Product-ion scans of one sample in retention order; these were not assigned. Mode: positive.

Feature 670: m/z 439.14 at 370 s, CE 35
Peak m/z;height
276.99;100
277.96;9
347.01;4

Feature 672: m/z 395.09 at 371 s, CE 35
Peak m/z;height
147.98;7
200.96;6
233.00;11
248.32;6
296.17;16
296.59;47
296.91;100
297.53;26
297.82;22
298.41;7
298.56;13
303.03;6
303.31;10
303.54;14
304.09;34
304.29;26
305.00;32
309.03;9
322.61;9
338.14;9
345.03;8
349.94;7
352.68;6
353.00;14
369.57;6
370.94;6
377.00;7
377.93;6

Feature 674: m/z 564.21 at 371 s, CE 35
Peak m/z;height
254.87;100
255.82;5
256.03;4
324.68;4
384.50;6
384.86;4
416.77;47
417.67;3

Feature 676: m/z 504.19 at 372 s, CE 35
Peak m/z;height
147.95;100
406.05;4

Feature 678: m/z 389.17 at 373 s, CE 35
Peak m/z;height
126.84;6
140.88;5
176.68;5
176.93;4
194.87;100

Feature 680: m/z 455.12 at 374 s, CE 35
Peak m/z;height
176.22;18
176.32;15
194.88;18
260.94;39
292.23;16
292.96;100
293.90;23
353.12;19
355.76;16
356.40;55
356.82;56
357.00;68
357.54;38
363.76;52
365.66;26
374.00;22
404.89;21
406.03;28
407.31;15
409.97;24
418.89;35
435.64;23
435.88;30
436.30;19
436.64;76
436.93;80
437.86;43
445.45;19

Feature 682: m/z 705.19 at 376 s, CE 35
Peak m/z;height
543.04;100
544.05;19
545.00;9
606.95;3

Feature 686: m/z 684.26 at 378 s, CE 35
Peak m/z;height
324.81;17
342.56;6
342.81;9
486.70;68
504.72;100
586.74;4
586.95;3

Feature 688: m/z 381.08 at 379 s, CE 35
Peak m/z;height
218.95;7
289.36;4
289.89;8
311.83;100
312.81;14
313.80;11
314.07;5
362.97;8
364.00;4

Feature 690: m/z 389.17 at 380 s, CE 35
Peak m/z;height
126.82;6
140.85;4
176.70;5
194.91;100

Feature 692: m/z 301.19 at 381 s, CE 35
Peak m/z;height
196.01;19
201.08;4
214.05;11
240.10;100
241.05;15
257.05;54
258.04;43
259.06;5

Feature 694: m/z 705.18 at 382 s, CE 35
Peak m/z;height
543.04;100
544.06;17
544.96;10

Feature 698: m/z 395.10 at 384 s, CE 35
Peak m/z;height
204.06;27
204.90;37
230.63;17
231.91;16
233.12;19
245.13;19
275.03;20
295.82;28
296.31;26
296.97;24
297.45;17
298.28;17
303.57;19
303.89;51
304.76;31
304.96;100
305.77;46
318.98;36
322.96;18
352.21;19
354.67;21
354.94;15
361.13;20
375.69;21
376.15;22
377.06;42
377.78;15
384.48;32

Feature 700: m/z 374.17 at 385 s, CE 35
Peak m/z;height
194.92;85
356.73;100

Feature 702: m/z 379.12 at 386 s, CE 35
Peak m/z;height
216.96;3
287.95;4
309.91;100
310.86;12
311.87;30
332.82;3

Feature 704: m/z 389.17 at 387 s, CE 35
Peak m/z;height
126.70;4
126.94;4
140.96;5
176.90;5
194.95;100
306.97;5
346.89;4
370.86;5
371.08;5

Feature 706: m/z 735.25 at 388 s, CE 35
Peak m/z;height
379.06;100
466.85;4

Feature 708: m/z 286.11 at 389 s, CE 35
Peak m/z;height
250.91;100
251.93;5
268.78;79
269.69;4

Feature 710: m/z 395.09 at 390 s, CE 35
Peak m/z;height
204.95;63
233.14;20
248.00;100
259.57;21
282.03;30
287.86;23
288.50;25
288.99;19
289.47;25
289.92;45
290.49;15
296.48;50
297.04;32
298.04;23
302.89;19
303.14;15
303.95;21
304.67;18
311.04;16
312.49;20
340.15;19
341.15;16
354.94;19
357.96;64
363.12;18
376.00;34
376.98;56
384.95;20

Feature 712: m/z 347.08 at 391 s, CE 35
Peak m/z;height
184.92;3
186.83;21
204.92;100
205.92;8
206.91;16
222.87;6
251.01;6
286.98;6
328.96;4

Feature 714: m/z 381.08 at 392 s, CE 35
Peak m/z;height
200.89;8
218.94;14
240.95;3
294.12;5
311.14;3
311.83;100
312.77;16
313.83;12
316.98;4
333.86;5
334.76;12
362.86;3

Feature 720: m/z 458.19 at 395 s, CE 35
Peak m/z;height
164.77;14
244.26;40
260.99;33
277.79;20
286.69;27
286.92;18
294.69;31
295.08;24
295.99;19
308.04;23
308.85;15
324.91;100
325.67;24
359.98;17
361.97;41
366.73;24
375.42;37
375.94;16
377.03;18
396.61;15
396.95;26
398.50;23
404.00;23
410.76;20
438.15;34
438.86;39
440.05;22
449.86;25

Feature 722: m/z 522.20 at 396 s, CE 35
Peak m/z;height
162.89;4
258.80;5
271.00;4
288.82;15
306.62;4
306.85;5
324.84;100
342.70;81
486.67;24
504.55;12

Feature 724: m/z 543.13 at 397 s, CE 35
Peak m/z;height
363.00;25
381.01;100
382.00;20

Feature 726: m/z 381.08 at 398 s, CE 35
Peak m/z;height
200.87;35
218.92;32
261.03;3
311.88;100
312.45;7
312.90;38
313.73;17
314.09;16
324.78;4

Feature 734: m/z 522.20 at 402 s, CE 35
Peak m/z;height
162.90;4
270.98;4
288.29;5
288.78;17
306.79;7
324.07;5
324.82;100
341.82;4
342.72;98
486.64;28
503.85;3
504.51;16

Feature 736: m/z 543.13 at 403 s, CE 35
Peak m/z;height
363.00;25
363.92;3
370.45;8
370.69;4
380.96;100
381.98;16

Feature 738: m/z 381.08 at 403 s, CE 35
Peak m/z;height
200.81;24
201.91;6
203.76;6
204.08;5
218.95;22
219.95;5
311.79;100
312.87;18
313.94;15
363.08;4

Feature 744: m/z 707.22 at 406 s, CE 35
Peak m/z;height
365.07;100
533.92;5
534.49;6
534.84;5
543.05;9

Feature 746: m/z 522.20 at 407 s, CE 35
Peak m/z;height
162.83;4
180.04;7
288.82;4
306.55;4
306.88;3
324.88;47
342.69;100
486.67;11
504.13;10
504.58;15

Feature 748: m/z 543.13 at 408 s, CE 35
Peak m/z;height
280.04;4
289.99;7
362.96;6
369.90;6
370.50;13
370.86;13
371.67;3
380.99;100
382.00;13
510.42;4

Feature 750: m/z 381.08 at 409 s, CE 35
Peak m/z;height
200.91;17
202.88;4
203.76;5
209.75;4
218.90;9
219.07;5
234.84;3
239.13;3
300.08;7
311.82;100
312.81;15
313.94;18
344.91;3
346.18;3
361.57;3
361.87;6
362.87;5

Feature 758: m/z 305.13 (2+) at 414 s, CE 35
Peak m/z;height
124.96;8
142.92;100
143.92;6

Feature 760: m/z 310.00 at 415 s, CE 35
Peak m/z;height
174.85;6
176.73;6
176.93;6
180.02;4
201.94;8
202.86;4
203.90;20
204.99;4
207.95;6
208.93;8
210.08;5
211.09;4
224.92;6
239.87;4
243.92;30
244.92;16
245.93;58
247.00;18
247.92;4
266.92;5
267.84;51
268.88;5
280.92;11
281.91;100
282.92;9
290.79;3
291.00;4
300.97;4

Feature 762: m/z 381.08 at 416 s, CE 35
Peak m/z;height
200.88;4
218.95;5
280.95;3
310.80;5
311.83;100
312.86;14
313.87;10
340.91;4
362.04;5
362.81;7
363.01;7

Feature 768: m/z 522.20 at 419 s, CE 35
Peak m/z;height
162.85;6
200.94;7
282.97;7
288.76;20
306.58;8
312.98;9
324.81;97
342.68;100
416.88;5
418.52;5
422.87;12
423.69;8
423.95;11
424.62;6
424.91;16
425.24;6
439.86;6
485.84;5
486.27;9
486.61;20
486.86;28
502.96;10
503.46;7
503.86;8
504.14;20
504.37;22
504.69;38
505.91;11

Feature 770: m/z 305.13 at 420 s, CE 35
Peak m/z;height
124.96;9
142.99;100
144.00;6

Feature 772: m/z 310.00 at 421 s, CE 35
Peak m/z;height
174.94;4
176.86;10
201.89;12
202.93;5
203.86;21
204.98;4
207.89;5
208.96;13
209.92;6
210.93;5
214.04;6
239.93;5
243.91;34
244.92;19
245.98;64
246.93;14
264.86;4
266.83;8
267.82;67
268.76;5
281.00;15
281.92;100
282.95;13
290.91;8
291.86;6
292.97;9
300.85;4
302.04;4

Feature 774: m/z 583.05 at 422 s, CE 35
Peak m/z;height
180.06;4
205.92;100
206.94;8
207.91;41
223.86;8
225.74;6
225.93;5
241.96;6
299.89;18
300.09;18
301.90;7
385.05;27
387.07;11
437.96;6
439.64;7
439.95;13
441.96;7
483.83;10
484.04;12
484.87;29
485.91;5
536.93;6
539.01;7
539.82;7
548.90;5
554.19;6
563.86;4
570.99;4

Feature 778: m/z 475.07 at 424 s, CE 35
Peak m/z;height
281.86;14
349.93;16
351.05;3
438.00;9
438.93;100
439.93;12
455.88;17
456.91;10

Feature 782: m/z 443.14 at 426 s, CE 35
Peak m/z;height
233.01;100
407.01;26
408.01;4
423.85;4
424.91;4

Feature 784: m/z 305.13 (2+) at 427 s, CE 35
Peak m/z;height
124.96;8
142.96;100
143.92;6
176.96;6
183.01;4
230.00;3
287.97;3

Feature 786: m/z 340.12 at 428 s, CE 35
Peak m/z;height
156.97;8
170.95;8
174.87;66
175.81;5
188.91;24
286.87;15
303.89;4
304.53;16
304.84;15
322.01;100
322.92;13

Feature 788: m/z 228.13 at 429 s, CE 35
Peak m/z;height
169.08;100
170.05;10

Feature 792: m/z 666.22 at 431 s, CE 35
Peak m/z;height
327.09;6
343.96;70
345.00;100
363.18;4
503.31;3
503.56;3
503.83;7
523.96;9
524.95;20
525.94;5
541.91;12
542.89;26
543.86;7
562.90;4
648.13;3

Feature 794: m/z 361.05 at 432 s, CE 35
Peak m/z;height
175.06;6
178.88;7
184.93;8
198.98;100
200.03;11
222.95;11
247.24;5
258.62;8
258.83;7
270.03;93
270.92;15
271.13;21
272.08;9
285.37;5
286.01;7
293.63;7
294.04;27
306.96;8
317.22;6
324.03;37
324.89;6
325.16;6
341.91;21
342.09;20
342.59;7
342.87;19
343.08;20
351.12;13

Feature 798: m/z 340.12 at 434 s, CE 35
Peak m/z;height
156.95;6
170.87;7
174.88;56
175.87;5
188.92;32
189.90;3
286.89;13
303.78;4
304.31;12
304.71;17
321.95;100
322.83;12

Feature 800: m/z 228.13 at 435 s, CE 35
Peak m/z;height
169.00;100
170.01;10

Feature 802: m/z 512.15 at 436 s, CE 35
Peak m/z;height
349.97;5
383.01;100
384.02;13
388.94;4
492.88;9
493.91;5

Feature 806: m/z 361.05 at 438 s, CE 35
Peak m/z;height
197.92;10
198.90;55
222.96;11
258.88;10
262.93;13
263.90;13
264.92;19
270.05;100
271.04;17
284.83;17
285.03;17
285.96;21
286.45;10
293.98;33
306.71;11
313.94;13
324.04;36
324.49;40
324.89;57
325.63;10
341.86;34
342.06;32
342.87;92
343.63;10
343.92;11
350.47;11
350.80;31
350.99;36

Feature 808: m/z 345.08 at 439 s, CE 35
Peak m/z;height
152.96;3
182.01;17
210.95;7
213.96;12
229.04;45
302.85;5
327.01;100
328.04;10

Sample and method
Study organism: Lotus japonicus
Acquired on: LTQ-FT (Thermo Fisher Scientific)
Sample: tissue: stem; ecotype: B-129; organism: Lotus japonicus
Dataset: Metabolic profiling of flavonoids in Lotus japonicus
